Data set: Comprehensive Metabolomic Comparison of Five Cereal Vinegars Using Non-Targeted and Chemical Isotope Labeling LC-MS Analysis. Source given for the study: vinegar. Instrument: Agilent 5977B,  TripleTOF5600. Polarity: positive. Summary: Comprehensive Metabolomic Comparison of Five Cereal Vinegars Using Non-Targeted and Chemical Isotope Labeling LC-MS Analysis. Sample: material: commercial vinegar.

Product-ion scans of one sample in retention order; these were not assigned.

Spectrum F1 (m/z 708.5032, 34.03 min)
# mz,Int.
327.0894,90
383.1252,122
495.2621,167
551.3182,352
607.3942,92
663.4443,64
663.4771,64
690.5439,197
690.5663,33
708.5127,999

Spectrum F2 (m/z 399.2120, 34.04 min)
# mz,Int.
67.0577,51
100.0789,31
111.0510,66
399.2112,999

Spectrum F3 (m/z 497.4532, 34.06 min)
# mz,Int.
57.0714,50
89.0610,291
133.0798,76
133.0906,254
283.1708,999
284.1706,445
480.3813,96

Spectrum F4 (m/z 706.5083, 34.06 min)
# mz,Int.
706.4540,46
706.4818,378
706.5178,999
706.5536,309
706.5696,138
706.6266,184

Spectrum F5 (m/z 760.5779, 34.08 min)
# mz,Int.
133.0880,86
177.1161,39
221.0871,54
221.1315,26
281.0471,162
285.2631,30
355.0759,44
505.0958,40
743.5621,321
760.5715,999

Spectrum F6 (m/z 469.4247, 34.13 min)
# mz,Int.
83.0900,93
225.2236,38
469.4198,999

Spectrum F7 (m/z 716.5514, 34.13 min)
# mz,Int.
133.0839,251
155.1068,109
177.1124,116
397.3002,116
441.3222,61
699.5280,999

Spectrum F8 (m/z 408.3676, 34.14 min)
# mz,Int.
89.0588,357
133.0796,155
151.0992,55
174.0074,118
177.1119,119
177.1236,178
195.1243,999

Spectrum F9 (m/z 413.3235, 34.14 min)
# mz,Int.
301.1456,19
413.3256,999

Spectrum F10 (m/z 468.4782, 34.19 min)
# mz,Int.
81.0712,23
212.2381,385
230.2459,205
240.2717,20
283.2694,185
468.4833,999

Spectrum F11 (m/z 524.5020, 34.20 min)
# mz,Int.
144.0951,79
211.0428,48
256.2580,211
269.2478,126
282.2763,55
368.8050,190
524.4999,999

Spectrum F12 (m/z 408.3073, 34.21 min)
# mz,Int.
81.0229,126
94.0309,136
136.0748,163
177.1148,140
220.1588,156
221.1808,260
250.1583,166
250.1761,826
251.0408,166
266.1722,999

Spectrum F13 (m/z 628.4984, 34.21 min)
# mz,Int.
89.0613,198
133.0821,119
177.1104,80
265.1566,70
285.2797,123
415.2450,61
415.2635,105
611.4528,170
611.4802,403
628.4935,999

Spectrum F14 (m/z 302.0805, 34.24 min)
# mz,Int.
57.0744,122
70.0701,383
88.0776,152
102.0917,109
106.0875,222
142.1190,193
284.2857,999
284.3119,91

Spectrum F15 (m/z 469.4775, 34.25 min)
# mz,Int.
69.0735,58
81.0716,249
93.0681,44
95.0844,494
121.0975,101
124.1213,103
137.1298,54
230.2500,210
469.4830,999

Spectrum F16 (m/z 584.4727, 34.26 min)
# mz,Int.
85.1038,79
89.0602,104
133.0860,127
329.3127,88
371.2269,374
523.4153,112
567.4180,232
567.4420,421
567.4694,334
584.4666,999

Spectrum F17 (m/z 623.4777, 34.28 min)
# mz,Int.
104.0746,43
491.3753,185
623.4788,999

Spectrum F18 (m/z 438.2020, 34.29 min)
# mz,Int.
80.9480,232
89.0630,122
239.1580,999

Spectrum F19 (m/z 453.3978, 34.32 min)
# mz,Int.
89.0550,113
89.0643,113
239.1475,647
436.3612,250
436.3821,999

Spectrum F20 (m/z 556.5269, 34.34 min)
# mz,Int.
225.0575,26
267.0029,57
283.0519,30
283.2611,74
283.2792,59
300.2623,129
300.2989,122
311.2909,39
371.2318,102
556.5255,999

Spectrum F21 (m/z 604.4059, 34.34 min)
# mz,Int.
185.0733,160
269.2422,247
313.2711,464
441.3152,999
441.3354,191

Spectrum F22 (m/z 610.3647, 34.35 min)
# mz,Int.
147.0638,90
221.0851,209
266.9976,348
281.0517,280
326.9743,109
355.0706,999
384.9577,113
400.9815,171
415.0420,70
610.3676,161

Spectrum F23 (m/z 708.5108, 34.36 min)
# mz,Int.
358.7557,143
383.1254,148
439.2227,159
495.2429,253
495.2696,505
551.3477,222
607.3829,699
663.4310,268
663.4638,999
708.5157,201

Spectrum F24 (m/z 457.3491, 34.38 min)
# mz,Int.
425.2629,999

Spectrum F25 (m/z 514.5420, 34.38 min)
# mz,Int.
70.0630,87
88.0733,63
230.2455,94
256.2633,947
257.2668,703
258.2698,532
283.2513,96
283.2680,244
284.2661,999
285.2681,644

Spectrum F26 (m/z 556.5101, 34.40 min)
# mz,Int.
133.0845,29
282.2486,157
282.2782,29
283.2525,64
283.2667,207
284.2675,43
300.2674,221
371.2373,66
539.3948,40
556.5109,999

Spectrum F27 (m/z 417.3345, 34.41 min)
# mz,Int.
77.0411,163
145.1098,223
155.0786,173
295.0695,318
313.2939,164
345.0971,344
385.0729,999
399.0909,370
399.2968,370
417.3395,520

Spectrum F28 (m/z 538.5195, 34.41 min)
# mz,Int.
102.0901,12
147.0594,15
256.2650,250
274.2623,20
274.2816,27
281.0580,16
283.0442,47
309.2822,221
505.0966,18
538.5149,999

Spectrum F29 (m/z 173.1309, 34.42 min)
# mz,Int.
55.0299,61
61.0035,191
69.0466,340
70.0523,274
71.0624,999
72.9910,314
76.0210,713
103.0305,747

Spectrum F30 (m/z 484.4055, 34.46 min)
# mz,Int.
95.0842,52
101.0715,591
227.1956,484
228.2258,566
255.2317,171
256.2671,257
283.2617,999

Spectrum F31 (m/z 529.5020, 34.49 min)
# mz,Int.
256.2372,56
283.2646,643
284.2419,137
284.2663,770
311.2842,102
529.5093,999

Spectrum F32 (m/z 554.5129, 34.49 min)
# mz,Int.
267.9977,129
309.2787,999
355.0654,74
554.5190,782

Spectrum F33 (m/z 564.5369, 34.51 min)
# mz,Int.
119.0821,53
209.1196,140
210.1260,35
237.1054,37
284.2884,61
441.7995,51
564.5345,999

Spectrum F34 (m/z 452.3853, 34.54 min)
# mz,Int.
69.0465,999
111.0831,47
149.0236,164

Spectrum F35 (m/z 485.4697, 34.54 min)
# mz,Int.
57.0745,147
59.0607,50
101.0733,488
102.1216,196
102.1259,131
102.1308,262
119.0886,141
338.3279,894
338.3471,775
485.4753,999

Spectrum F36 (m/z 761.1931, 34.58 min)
# mz,Int.
221.0817,999
281.0511,729
282.0490,664
342.0217,548
344.0107,880
357.0710,373
418.0259,485
432.0843,575
505.0960,533
506.1173,489

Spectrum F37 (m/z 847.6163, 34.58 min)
# mz,Int.
207.0345,69
221.0888,301
281.0376,54
283.2493,148
283.2707,54
284.2620,135
295.1017,55
406.3206,97
830.5950,138
847.6108,999

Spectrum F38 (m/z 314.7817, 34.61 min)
# mz,Int.
80.9468,999
82.9545,110
86.0969,112
120.0846,615
135.0718,421
183.1155,653

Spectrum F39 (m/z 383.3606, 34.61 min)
# mz,Int.
97.1049,626
119.0771,173
247.2486,999

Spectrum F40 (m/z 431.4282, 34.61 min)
# mz,Int.
305.3142,50
323.3192,170
338.3456,152
339.3476,267
340.3485,999

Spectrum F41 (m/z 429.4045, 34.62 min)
# mz,Int.
303.3015,143
321.3133,275
338.3386,999

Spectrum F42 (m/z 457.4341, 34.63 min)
# mz,Int.
74.0968,801
338.3344,999
338.3571,388

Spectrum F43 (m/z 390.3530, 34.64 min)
# mz,Int.
73.0471,53
250.9762,66
252.9621,88
268.9883,215
269.0024,114
344.3315,141
344.3482,999
357.0689,417
357.0830,52

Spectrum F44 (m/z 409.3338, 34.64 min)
# mz,Int.
91.0466,260
149.0193,999

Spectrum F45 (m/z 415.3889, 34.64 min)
# mz,Int.
69.0744,140
95.0874,99
111.0765,178
119.0855,999
139.1172,106
321.3061,201
338.3494,558
338.3670,165
357.1442,127

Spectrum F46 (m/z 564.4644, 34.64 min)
# mz,Int.
209.1068,486
210.1244,81
237.1092,863
238.1197,87
564.4583,999

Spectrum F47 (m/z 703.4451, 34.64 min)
# mz,Int.
703.4450,999
703.5322,336
703.5607,221
703.5906,42

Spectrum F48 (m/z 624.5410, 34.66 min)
# mz,Int.
221.0848,49
311.2898,319
324.2884,59
340.3459,151
340.3641,47
624.5347,999

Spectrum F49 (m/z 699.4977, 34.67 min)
# mz,Int.
119.0852,258
120.0947,107
241.2104,65
386.3085,109
425.3345,115
682.4422,254
682.4844,999

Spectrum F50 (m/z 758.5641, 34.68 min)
# mz,Int.
221.0798,130
281.0500,999
283.2573,202
283.2712,239
326.9720,296
341.0197,161
355.0511,164
415.0404,133
429.0959,271
503.1054,465

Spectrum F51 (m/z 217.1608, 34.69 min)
# mz,Int.
70.0637,133
80.9468,999
83.0496,144

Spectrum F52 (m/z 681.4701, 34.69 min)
# mz,Int.
119.0873,999
229.1198,91
552.3411,531

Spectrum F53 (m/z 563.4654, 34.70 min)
# mz,Int.
111.0422,50
181.1347,128
209.1180,999
237.1027,328
237.1166,658
293.1871,163

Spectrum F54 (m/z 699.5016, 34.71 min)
# mz,Int.
119.0855,227
120.0911,111
426.3394,167
548.3785,126
682.4572,631
682.4852,999
699.4941,250

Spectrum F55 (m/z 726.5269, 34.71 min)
# mz,Int.
119.0865,394
413.3282,154
453.3575,42
547.4130,62
681.4161,52
681.4673,999
726.5245,919

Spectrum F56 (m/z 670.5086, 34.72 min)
# mz,Int.
283.2648,999
523.4806,40
653.4996,51
670.5147,393

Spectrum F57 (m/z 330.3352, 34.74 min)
# mz,Int.
80.9810,37
98.9871,155
106.0899,43
330.3341,999

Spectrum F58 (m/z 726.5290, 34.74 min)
# mz,Int.
91.0577,44
119.0856,260
267.2712,58
547.3989,58
681.4639,999

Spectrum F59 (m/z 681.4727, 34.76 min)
# mz,Int.
91.0622,27
119.0870,599
133.0723,76
664.4528,24
681.4764,999

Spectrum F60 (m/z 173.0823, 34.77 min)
# mz,Int.
61.0028,157
71.0581,113
71.0643,245
72.0831,152
72.9899,115
76.0233,410
90.9065,470
103.0314,705
158.0614,253
173.0847,999

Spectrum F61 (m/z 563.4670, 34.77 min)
# mz,Int.
163.1159,138
181.1145,62
191.1019,139
209.1171,999
237.1118,699
293.1670,198
293.1872,79
387.2657,121
507.3992,261
563.4655,440

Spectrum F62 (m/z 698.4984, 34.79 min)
# mz,Int.
119.0852,574
251.1358,49
413.3267,79
413.3391,71
425.3208,48
551.4661,55
679.2804,41
681.4514,313
681.4824,999

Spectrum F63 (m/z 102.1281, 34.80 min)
# mz,Int.
58.0667,999
72.0797,137
74.0956,151
102.1251,203

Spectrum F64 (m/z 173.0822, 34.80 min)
# mz,Int.
70.0548,113
71.0632,343
72.9858,93
76.0236,331
88.0108,115
90.9042,504
103.0328,440
129.0328,385
131.9271,125
173.0847,999

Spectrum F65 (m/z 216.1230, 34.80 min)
# mz,Int.
70.0683,270
81.0354,174
83.0507,141
86.0979,204
126.0927,375
128.1070,146
154.0863,144
170.1108,135
198.1163,999
216.1207,928

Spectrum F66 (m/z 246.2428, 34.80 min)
# mz,Int.
70.0691,122
77.0448,57
88.0769,137
156.1036,81
201.0379,115
201.0552,115
228.0973,122
228.1168,171
228.2333,73
246.2402,999

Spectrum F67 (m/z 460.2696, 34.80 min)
# mz,Int.
69.0351,53
107.0849,172
119.0869,999
129.0567,180
135.0800,487
281.1367,200
415.1824,162
415.2074,404
460.2671,136

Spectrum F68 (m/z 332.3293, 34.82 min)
# mz,Int.
58.0729,56
91.0556,316
98.9875,55
240.2660,456
332.3258,999

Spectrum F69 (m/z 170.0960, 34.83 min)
# mz,Int.
65.0388,72
77.0448,364
78.0408,52
92.0517,426
93.0594,999
96.0838,116
152.0671,438
168.0795,230
170.0942,888

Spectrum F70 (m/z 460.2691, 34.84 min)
# mz,Int.
69.0382,102
105.0709,175
107.0843,134
119.0871,999
135.0795,332
147.0628,83
281.1360,206
415.1797,139
415.2157,682
460.2739,293

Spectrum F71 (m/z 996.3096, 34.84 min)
# mz,Int.
221.0841,110
266.9922,86
341.0150,399
355.0554,169
355.0804,415
371.0836,102
371.1002,273
429.0785,131
445.1174,456
996.3171,999

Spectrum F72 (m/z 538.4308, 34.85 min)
# mz,Int.
267.0053,181
281.0515,660
282.0551,248
283.0464,658
283.2603,999
328.9647,223
343.0167,159
417.0461,214
505.1192,166
538.4320,257

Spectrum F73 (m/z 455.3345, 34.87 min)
# mz,Int.
72.0789,19
135.1167,102
455.3394,999

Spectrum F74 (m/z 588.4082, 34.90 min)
# mz,Int.
67.0566,59
425.3150,999
425.3361,148

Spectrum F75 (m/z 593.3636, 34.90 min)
# mz,Int.
73.0425,50
309.3300,307
310.3029,999
310.3228,384
327.3322,316
593.3724,496

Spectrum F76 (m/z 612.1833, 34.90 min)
# mz,Int.
221.0871,339
223.0858,194
266.9997,549
267.9964,266
281.0529,371
355.0680,622
357.0665,999
400.9861,413
402.9913,174
417.0304,199

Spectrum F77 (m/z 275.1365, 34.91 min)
# mz,Int.
57.0713,139
88.0767,126
89.0837,127
106.0874,104
153.0672,249
174.0615,332
201.0486,548
202.0458,999
204.0671,96
257.2705,538

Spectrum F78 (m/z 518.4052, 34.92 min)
# mz,Int.
171.0985,269
227.1265,420
227.1384,265
245.1326,413
313.2687,104
313.2836,104
483.3561,999

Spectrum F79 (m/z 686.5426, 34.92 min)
# mz,Int.
147.0643,195
283.0538,463
341.0015,254
342.0168,191
343.0096,999
357.0666,390
429.0888,666
431.0845,739
523.4563,210
669.5255,267

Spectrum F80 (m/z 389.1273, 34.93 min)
# mz,Int.
73.0479,214
208.0029,120
250.9674,132
251.9584,198
266.9774,136
267.0050,221
268.0041,492
282.0536,280
356.0671,999
372.0957,322

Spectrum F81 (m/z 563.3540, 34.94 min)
# mz,Int.
111.0427,92
191.1078,20
209.1206,452
219.1057,86
237.1102,481
282.2794,73
293.1758,224
507.3944,426
563.3594,999

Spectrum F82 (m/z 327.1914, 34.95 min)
# mz,Int.
77.0409,327
80.9759,167
98.9854,999
151.0481,98
151.0559,98
152.0609,652
168.0581,207
174.9988,281
215.0240,273
251.0534,611

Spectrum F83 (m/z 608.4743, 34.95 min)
# mz,Int.
209.1180,502
237.1132,292
256.8147,135
293.1776,396
309.2722,738
309.2935,426
507.4109,142
563.4404,150
563.4711,999
591.4435,205

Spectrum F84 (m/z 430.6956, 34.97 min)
# mz,Int.
55.0566,71
80.9543,69
311.3040,135
322.3134,69
338.3464,105
339.3471,999

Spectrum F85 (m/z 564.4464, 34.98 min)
# mz,Int.
119.0854,253
201.1109,188
209.1129,342
209.1236,244
210.1193,708
237.1150,153
238.1107,664
309.2740,999
309.2850,900
547.4083,232

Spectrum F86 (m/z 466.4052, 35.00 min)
# mz,Int.
57.0733,562
89.0610,468
406.3385,999

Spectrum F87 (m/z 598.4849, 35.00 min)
# mz,Int.
89.0650,549
133.0821,131
343.3379,736
356.3095,107
581.4512,910
581.4788,999

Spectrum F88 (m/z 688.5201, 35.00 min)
# mz,Int.
221.0727,332
221.0895,332
223.0696,999
342.0081,550
342.0290,550
343.0058,275
345.0017,966
359.0626,564
429.0780,154
432.0899,618

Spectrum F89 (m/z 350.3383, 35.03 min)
# mz,Int.
59.0362,501
77.0436,327
87.0618,999
115.0952,500
171.1081,487
171.1240,974
201.0413,528
201.0489,594
233.9565,427
279.1010,778

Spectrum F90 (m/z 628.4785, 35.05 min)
# mz,Int.
136.0339,198
404.1051,750
415.2509,69
516.2531,666
611.4819,260
628.4868,999

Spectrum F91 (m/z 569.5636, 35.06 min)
# mz,Int.
283.2697,18
284.2581,74
284.2968,129
285.3077,166
312.3164,39
569.5638,999

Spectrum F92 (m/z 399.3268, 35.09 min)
# mz,Int.
81.0744,227
93.0714,324
105.0714,129
109.1040,526
159.1213,212
175.0160,999

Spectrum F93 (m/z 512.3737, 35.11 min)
# mz,Int.
256.2654,999
283.2552,496
283.2774,350
327.1964,125

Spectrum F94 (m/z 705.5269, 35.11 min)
# mz,Int.
705.4388,128
705.5242,999
705.5488,299
705.6004,384

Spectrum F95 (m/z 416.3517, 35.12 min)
# mz,Int.
119.0845,165
120.0924,283
147.0741,159
198.1810,104
210.1866,513
219.1701,380
269.1842,121
287.1977,999
304.2266,547
360.3087,211

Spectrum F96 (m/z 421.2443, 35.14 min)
# mz,Int.
196.9988,999
309.1331,250

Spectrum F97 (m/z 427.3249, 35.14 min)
# mz,Int.
189.0145,999

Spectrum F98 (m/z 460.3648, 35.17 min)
# mz,Int.
91.0566,52
107.0865,118
119.0848,999
133.0610,41
135.0790,357
281.1338,118
415.2092,625

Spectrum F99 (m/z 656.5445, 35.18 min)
# mz,Int.
184.8813,451
383.2779,325
399.3547,884
399.3702,332
400.3449,553
400.3696,885
411.3299,449
509.4431,999
638.5659,699
638.5962,559

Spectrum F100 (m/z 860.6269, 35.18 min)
# mz,Int.
283.2658,360
415.3482,44
860.6302,999
